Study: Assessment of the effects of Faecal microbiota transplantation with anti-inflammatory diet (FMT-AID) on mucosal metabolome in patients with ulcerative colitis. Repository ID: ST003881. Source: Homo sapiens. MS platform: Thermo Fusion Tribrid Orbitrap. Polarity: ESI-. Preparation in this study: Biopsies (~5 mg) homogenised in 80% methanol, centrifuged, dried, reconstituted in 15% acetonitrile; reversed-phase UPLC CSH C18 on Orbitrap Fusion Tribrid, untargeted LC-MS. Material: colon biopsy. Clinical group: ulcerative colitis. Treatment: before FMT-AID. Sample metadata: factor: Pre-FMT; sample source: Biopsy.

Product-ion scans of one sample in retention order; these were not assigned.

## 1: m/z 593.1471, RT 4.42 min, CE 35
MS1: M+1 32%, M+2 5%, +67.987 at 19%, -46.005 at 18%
[456.912,4] [384.077,100] [382.061,5] [341.239,3] [336.089,3] [322.925,5] [290.711,4] [277.900,3] [265.004,49] [237.010,10] [235.188,4] [232.984,4] [221.015,13] [218.999,23] [196.252,4] [175.009,7] [170.105,4] [126.936,12] [114.143,4] [89.941,4] [82.946,6] [73.044,4] [67.960,4] [62.936,4] [50.013,3]

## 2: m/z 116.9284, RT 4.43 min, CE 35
[116.928,83] [99.925,100] [73.029,7] [59.014,2]

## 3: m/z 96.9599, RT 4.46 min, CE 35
[96.960,100] [79.957,45] [78.959,34]

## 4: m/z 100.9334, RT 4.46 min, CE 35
[100.933,100] [73.029,43] [57.034,82] [52.082,51]

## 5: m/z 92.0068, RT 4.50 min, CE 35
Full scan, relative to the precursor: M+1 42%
[79.275,88] [71.876,80] [65.745,89] [62.795,77] [60.618,71] [55.530,100] [55.430,96] [55.385,74] [53.228,79]

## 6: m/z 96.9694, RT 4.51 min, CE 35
[79.957,100] [78.959,82]

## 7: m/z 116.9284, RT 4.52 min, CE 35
[116.928,85] [99.925,100] [73.029,8]

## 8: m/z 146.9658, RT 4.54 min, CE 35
[106.976,2] [102.932,4] [101.024,3] [61.988,100]

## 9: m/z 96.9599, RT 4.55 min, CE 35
[96.960,100] [79.957,42] [78.959,38]

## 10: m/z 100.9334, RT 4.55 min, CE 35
[100.933,100] [73.906,34] [57.034,48]

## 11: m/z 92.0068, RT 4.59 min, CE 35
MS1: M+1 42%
[87.517,80] [81.481,100] [75.305,80] [72.374,76] [71.345,76] [68.652,89] [65.301,84] [64.819,77] [59.260,80] [56.593,72]

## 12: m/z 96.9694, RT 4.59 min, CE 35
[79.957,100] [78.959,80]

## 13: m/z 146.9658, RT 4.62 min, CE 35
[138.897,2] [102.932,4] [101.024,2] [61.988,100]

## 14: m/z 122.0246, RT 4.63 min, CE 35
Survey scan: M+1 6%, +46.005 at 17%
[122.024,94] [94.030,100] [92.027,73] [75.008,48] [66.035,41]

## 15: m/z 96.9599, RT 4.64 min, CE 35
[96.960,100] [79.957,42] [78.959,32]

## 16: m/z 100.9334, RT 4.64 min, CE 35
[100.933,100] [93.963,56] [57.034,69] [52.893,54]

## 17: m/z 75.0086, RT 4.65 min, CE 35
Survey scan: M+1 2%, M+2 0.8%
[75.008,100] [68.811,5]

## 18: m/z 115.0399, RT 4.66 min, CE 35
[112.206,10] [107.727,11] [102.907,12] [97.931,100] [77.775,12] [65.861,12] [52.477,12] [51.729,11]

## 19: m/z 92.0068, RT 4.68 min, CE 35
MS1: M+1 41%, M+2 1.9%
[80.344,95] [61.474,93] [59.366,93] [52.201,100]

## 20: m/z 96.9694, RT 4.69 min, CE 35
[79.957,100] [78.959,73]

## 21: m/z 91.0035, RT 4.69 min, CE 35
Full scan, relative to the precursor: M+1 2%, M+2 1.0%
[85.116,83] [81.576,87] [68.766,81] [66.383,78] [65.564,100] [64.985,78] [59.504,74] [56.262,82] [51.154,70]

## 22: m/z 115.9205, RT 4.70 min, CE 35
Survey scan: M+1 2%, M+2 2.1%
[115.920,76] [99.925,100]

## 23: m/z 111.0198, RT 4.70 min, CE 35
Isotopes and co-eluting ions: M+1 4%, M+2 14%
[111.020,100] [103.157,11] [91.201,12] [86.521,10] [74.159,11] [69.119,11] [60.176,12] [59.295,11] [56.786,10]

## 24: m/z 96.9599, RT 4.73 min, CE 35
[96.960,100] [81.417,1] [79.957,49] [78.959,36] [71.710,1]

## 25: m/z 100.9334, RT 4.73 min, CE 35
[100.933,93] [94.438,49] [77.831,55] [77.314,53] [67.601,63] [62.125,53] [57.034,100] [50.660,49]

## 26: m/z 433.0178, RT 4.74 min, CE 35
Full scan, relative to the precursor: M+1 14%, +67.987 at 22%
[387.012,28] [365.030,100] [337.035,41] [319.025,77] [275.034,40]

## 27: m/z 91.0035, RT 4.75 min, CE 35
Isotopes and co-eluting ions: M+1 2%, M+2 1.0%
[78.544,90] [76.526,87] [73.488,100] [65.519,94] [63.979,100] [63.954,94] [63.109,87] [61.229,80] [56.780,83] [52.641,97]

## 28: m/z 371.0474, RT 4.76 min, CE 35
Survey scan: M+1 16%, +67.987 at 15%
[325.042,6] [303.060,100] [285.049,5] [259.070,44] [241.059,11] [219.078,3] [173.858,2] [152.035,2] [145.931,3] [134.024,2] [108.045,5] [107.037,5] [106.910,2] [101.941,3] [73.107,2]

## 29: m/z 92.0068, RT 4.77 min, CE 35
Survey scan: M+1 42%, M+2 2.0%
[82.576,91] [80.905,76] [78.002,73] [74.494,100] [67.208,85] [59.858,87] [54.820,77] [54.680,74]

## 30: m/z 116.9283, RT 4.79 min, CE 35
[116.928,86] [99.925,100] [73.029,8]

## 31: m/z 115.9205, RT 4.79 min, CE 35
[115.920,77] [99.925,100] [97.931,11] [74.024,11] [72.045,10]

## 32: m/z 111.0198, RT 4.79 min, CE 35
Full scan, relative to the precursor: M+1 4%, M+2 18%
[111.020,100] [92.226,10] [84.813,11] [82.054,12] [59.103,11] [58.835,11] [56.817,11] [56.538,10]

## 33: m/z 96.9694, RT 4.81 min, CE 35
[79.957,100] [78.959,77]

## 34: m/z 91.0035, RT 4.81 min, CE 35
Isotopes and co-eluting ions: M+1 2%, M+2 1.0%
[77.058,79] [69.633,91] [69.026,100] [56.217,84] [55.911,83] [51.824,88]

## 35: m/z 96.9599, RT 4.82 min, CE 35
[96.960,100] [79.957,45] [78.959,37]

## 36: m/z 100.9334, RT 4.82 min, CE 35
[100.933,100] [63.969,53] [53.077,42]

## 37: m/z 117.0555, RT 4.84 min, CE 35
[99.925,100] [87.045,2] [73.029,6]

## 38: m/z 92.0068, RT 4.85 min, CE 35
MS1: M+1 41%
[81.125,90] [60.871,100]

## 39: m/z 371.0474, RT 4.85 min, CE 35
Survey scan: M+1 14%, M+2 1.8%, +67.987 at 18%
[303.060,100] [294.698,5] [285.049,9] [259.070,39] [241.059,14] [169.143,4] [150.017,5] [145.930,9] [108.045,10] [101.941,7] [73.896,4] [57.901,4] [51.907,4]

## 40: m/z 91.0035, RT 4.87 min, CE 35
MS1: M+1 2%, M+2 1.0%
[83.875,99] [77.084,86] [77.082,98] [64.910,100]

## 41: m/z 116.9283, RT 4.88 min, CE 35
[116.928,89] [99.925,100] [73.029,7]

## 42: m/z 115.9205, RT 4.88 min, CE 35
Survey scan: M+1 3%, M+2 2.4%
[115.920,86] [99.925,100] [97.931,12] [71.045,6]

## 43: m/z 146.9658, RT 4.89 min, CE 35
[102.932,7] [61.988,100]

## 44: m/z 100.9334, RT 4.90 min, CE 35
[100.933,93] [95.050,44] [67.042,46] [57.034,100]

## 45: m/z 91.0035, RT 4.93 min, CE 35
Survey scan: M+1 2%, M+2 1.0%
[78.315,91] [74.527,100] [72.061,78] [66.915,73] [66.477,84] [51.992,80] [51.813,92] [51.807,73]

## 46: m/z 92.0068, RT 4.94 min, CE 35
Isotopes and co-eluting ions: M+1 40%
[74.580,89] [68.657,86] [51.292,100]

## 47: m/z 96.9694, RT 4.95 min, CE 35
[79.957,100] [78.959,82]

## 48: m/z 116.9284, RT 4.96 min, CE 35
[116.928,85] [99.925,100] [73.029,7] [59.014,2]

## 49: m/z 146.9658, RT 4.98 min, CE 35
[102.932,4] [101.024,3] [61.988,100]

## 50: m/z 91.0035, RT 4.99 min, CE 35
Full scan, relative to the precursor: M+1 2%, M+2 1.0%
[80.746,96] [58.431,95] [57.082,100]

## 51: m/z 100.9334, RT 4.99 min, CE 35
[100.933,100] [71.914,40] [71.881,40]
